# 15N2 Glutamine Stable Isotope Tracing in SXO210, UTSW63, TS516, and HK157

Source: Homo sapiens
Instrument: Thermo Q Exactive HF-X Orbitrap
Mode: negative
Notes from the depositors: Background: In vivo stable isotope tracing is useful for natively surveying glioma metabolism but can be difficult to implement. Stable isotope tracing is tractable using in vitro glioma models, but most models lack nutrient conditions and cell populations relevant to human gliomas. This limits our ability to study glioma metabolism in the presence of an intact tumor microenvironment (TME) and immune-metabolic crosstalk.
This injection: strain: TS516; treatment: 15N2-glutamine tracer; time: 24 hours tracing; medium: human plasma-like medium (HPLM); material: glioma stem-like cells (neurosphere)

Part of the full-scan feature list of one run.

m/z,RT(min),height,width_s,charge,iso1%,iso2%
401.006,8.94,8.1e4,8,-,-,-
323.036,8.94,6.9e4,15,-,-,-
615.134,8.94,6.7e4,7,-,-,-
402.003,8.94,6.3e4,7,-,-,-
392.950,8.94,5.6e4,8,-,-,-
325.045,8.94,5.4e4,10,-,-,-
646.025,8.94,5.2e4,13,-,-,-
468.032,8.94,5.1e4,7,-,-,-
303.031,8.96,4.1e5,12,2,47,-
146.046,8.96,1.4e5,15,-,-,-
390.952,8.96,9.6e4,8,-,-,-
233.077,8.96,8.3e4,7,-,-,-
260.088,8.96,7.2e4,8,-,-,-
195.042,8.96,6.2e4,8,-,-,-
348.038,8.96,4.2e4,9,-,-,-
401.015,8.96,3.9e4,9,-,-,-
203.067,8.98,3.1e5,8,-,-,-
302.533,8.98,2.4e5,13,-,-,-
159.030,8.98,2.1e5,7,-,-,-
336.898,8.98,1.3e5,14,1,27,15
376.975,8.98,1.0e5,9,-,-,-
382.550,8.98,9.8e4,14,-,-,-
378.974,8.98,6.5e4,8,-,-,-
614.136,8.98,6.4e4,12,-,-,-
272.089,8.98,6.3e4,10,-,-,-
204.064,8.98,5.8e4,6,-,-,-
212.075,8.98,5.2e4,55,-,-,-
388.891,8.98,4.2e4,9,-,-,-
109.040,8.98,3.6e4,35,-,-,-
629.053,9.00,2.3e5,10,-,-,-
406.902,9.00,1.7e5,12,1,16,-
116.928,9.00,1.1e5,16,-,-,-
645.027,9.00,9.8e4,12,-,-,-
644.030,9.00,8.1e4,10,-,-,-
257.924,9.00,7.2e4,15,-,-,-
351.997,9.00,6.3e4,11,-,-,-
147.043,9.00,5.6e4,12,-,-,-
308.072,9.00,5.4e4,31,-,-,-
651.035,9.00,5.0e4,9,-,-,-
667.009,9.00,4.8e4,10,-,-,-
259.920,9.00,4.5e4,17,-,-,-
308.077,9.00,4.3e4,19,-,-,-
278.929,9.00,4.1e4,10,-,-,-
666.012,9.00,4.1e4,8,-,-,-
362.906,9.00,4.0e4,6,-,-,-
380.905,9.00,3.7e4,5,-,-,-
215.032,9.02,5.4e5,12,1,8,29
258.921,9.02,2.7e5,13,-,-,-
369.982,9.02,2.7e5,8,-,-,-
210.931,9.02,2.4e5,11,-,-,-
173.957,9.02,1.4e5,13,-,-,-
246.981,9.02,1.2e5,12,-,-,-
340.924,9.02,9.6e4,14,-,-,-
116.972,9.02,8.8e4,16,-,-,-
319.114,9.02,8.2e4,9,-,-,-
276.931,9.02,7.7e4,12,-,-,-
254.961,9.02,5.3e4,15,-,-,-
335.902,9.02,5.3e4,12,-,-,-
344.958,9.02,5.3e4,9,-,-,-
196.983,9.02,4.7e4,12,-,-,-
286.973,9.02,3.8e4,9,-,-,-
94.998,9.02,3.6e4,73,-,-,-
208.934,9.04,6.2e5,9,-,-,-
154.947,9.04,3.9e5,11,-,-,-
232.924,9.04,1.8e5,12,-,-,-
232.979,9.04,1.7e5,11,-,-,-
385.957,9.04,1.5e5,8,-,-,-
235.953,9.04,8.3e4,10,-,-,-
286.912,9.04,6.6e4,8,-,-,-
220.887,9.04,6.3e4,14,-,-,-
209.934,9.04,5.9e4,8,-,-,-
366.986,9.04,5.0e4,9,-,-,-
425.949,9.04,4.4e4,6,-,-,-
223.020,9.04,4.3e4,12,-,-,-
292.891,9.04,3.6e4,11,-,-,-
347.002,9.06,1.5e5,15,-,-,-
193.035,9.06,1.3e5,9,-,-,-
174.954,9.06,1.0e5,13,-,-,-
348.998,9.06,8.9e4,13,-,-,-
204.913,9.06,6.0e4,12,-,-,-
302.947,9.06,5.2e4,14,-,-,-
188.056,9.06,5.0e4,15,-,-,-
213.018,9.06,4.9e4,15,-,-,-
118.969,9.06,4.5e4,8,-,-,-
234.061,9.06,4.1e4,12,-,-,-
289.964,9.06,3.8e4,7,-,-,-
219.062,9.08,1.7e5,7,-,-,-
246.073,9.08,7.5e4,7,-,-,-
467.188,9.08,5.2e4,12,-,-,-
237.983,9.08,4.3e4,7,-,-,-
328.980,9.10,4.4e5,6,-,-,-
347.039,9.10,3.6e5,9,1,10,-
251.003,9.10,3.4e5,8,-,-,-
190.048,9.10,2.5e5,7,-,-,-
333.971,9.10,2.1e5,26,-,-,-
145.062,9.10,7.3e4,6,-,-,-
332.974,9.10,7.1e4,25,-,-,-
168.985,9.10,5.9e4,36,-,-,-
323.041,9.12,4.8e5,8,1,14,21
129.019,9.12,3.5e5,8,-,-,-
229.011,9.12,1.5e5,9,-,-,-
327.984,9.12,1.2e5,7,-,-,-
250.007,9.12,9.9e4,5,-,-,-
103.040,9.12,7.9e4,9,-,-,-
467.959,9.12,6.1e4,13,-,-,-
217.046,9.12,4.5e4,13,-,-,-
266.151,9.12,4.5e4,27,-,-,-
322.044,9.14,6.2e5,8,1,13,38
139.007,9.14,1.0e5,28,-,-,-
289.115,9.14,9.7e4,8,-,-,-
472.819,9.14,7.7e4,9,-,-,-
358.869,9.14,6.9e4,15,-,-,-
274.872,9.14,6.6e4,8,-,-,-
137.018,9.14,5.7e4,35,-,-,-
508.012,9.14,5.2e4,10,-,-,-
372.857,9.14,5.2e4,10,-,-,-
314.887,9.14,3.6e4,12,-,-,-
137.940,9.16,4.2e5,12,-,-,-
325.184,9.16,2.5e5,26,1,22,-
232.902,9.16,2.5e5,10,-,-,-
277.033,9.16,2.2e5,14,-,-,-
112.040,9.16,1.7e5,9,-,-,-
311.168,9.16,1.6e5,21,1,29,-
200.943,9.16,1.5e5,12,-,-,-
296.869,9.16,1.5e5,7,-,-,-
503.999,9.16,1.4e5,8,1,43,-
175.946,9.16,1.4e5,10,-,-,-
196.894,9.16,1.2e5,10,-,-,-
352.861,9.16,1.2e5,10,-,-,-
334.879,9.16,1.2e5,6,-,-,-
98.974,9.16,9.6e4,9,-,-,-
449.000,9.16,9.3e4,14,-,-,-
253.924,9.16,8.6e4,13,-,-,-
431.016,9.16,8.5e4,6,-,-,-
389.060,9.16,8.1e4,5,-,-,-
173.009,9.16,8.1e4,6,-,-,-
561.954,9.16,7.9e4,12,-,-,-
546.977,9.16,7.5e4,9,-,-,-
280.909,9.16,7.0e4,9,-,-,-
186.884,9.16,6.5e4,10,-,-,-
318.876,9.16,6.4e4,16,-,-,-
213.975,9.16,6.2e4,7,-,-,-
374.845,9.16,5.9e4,18,-,-,-
255.913,9.16,5.9e4,6,-,-,-
109.942,9.16,5.3e4,14,-,-,-
319.037,9.16,5.3e4,9,-,-,-
396.853,9.16,5.1e4,16,-,-,-
220.900,9.16,4.9e4,14,-,-,-
334.850,9.16,4.8e4,7,-,-,-
173.056,9.16,4.5e4,33,-,-,-
430.010,9.16,3.8e4,9,-,-,-
285.989,9.16,3.6e4,19,-,-,-
216.928,9.18,6.0e5,12,-,-,-
356.999,9.18,5.8e5,7,1,9,-
236.902,9.18,5.5e5,7,-,-,-
314.880,9.18,4.1e5,7,-,-,-
378.981,9.18,4.0e5,8,-,-,-
416.966,9.18,2.5e5,6,-,-,-
314.905,9.18,2.4e5,12,-,-,-
448.004,9.18,2.2e5,15,-,-,-
545.981,9.18,2.1e5,9,-,-,-
318.989,9.18,1.8e5,8,-,-,-
198.918,9.18,1.7e5,9,-,-,-
155.009,9.18,1.4e5,15,-,-,-
247.093,9.18,1.3e5,8,-,-,-
519.052,9.18,1.1e5,6,-,-,-
463.977,9.18,1.1e5,12,-,-,-
260.910,9.18,1.1e5,16,-,-,-
341.999,9.18,9.4e4,27,-,-,-
163.061,9.18,9.2e4,106,-,-,-
498.940,9.18,9.2e4,5,-,-,-
330.879,9.18,9.1e4,10,-,-,-
308.057,9.18,7.8e4,13,-,-,-
141.020,9.18,7.8e4,28,-,-,-
551.113,9.18,6.7e4,5,-,-,-
476.958,9.18,6.6e4,6,-,-,-
358.887,9.18,6.6e4,12,-,-,-
158.925,9.18,6.3e4,7,-,-,-
379.135,9.18,6.1e4,18,-,-,-
583.937,9.18,6.0e4,9,-,-,-
156.936,9.18,5.9e4,8,-,-,-
456.846,9.18,5.7e4,10,-,-,-
139.938,9.18,5.5e4,9,-,-,-
440.973,9.18,5.1e4,6,-,-,-
464.944,9.18,5.1e4,6,-,-,-
190.018,9.18,4.6e4,7,-,-,-
278.920,9.18,4.3e4,14,-,-,-
317.949,9.18,4.2e4,5,-,-,-
434.864,9.18,4.1e4,7,-,-,-
209.012,9.18,4.1e4,14,-,-,-
255.932,9.18,3.7e4,5,-,-,-
442.962,9.18,3.6e4,5,-,-,-
336.999,9.20,6.8e5,8,-,-,-
341.025,9.20,2.1e5,9,-,-,-
362.996,9.20,1.8e5,10,-,-,-
414.977,9.20,1.6e5,9,-,-,-
336.887,9.20,1.4e5,12,-,-,-
285.018,9.20,1.4e5,10,-,-,-
394.955,9.20,1.3e5,8,-,-,-
78.972,9.20,1.1e5,9,-,-,-
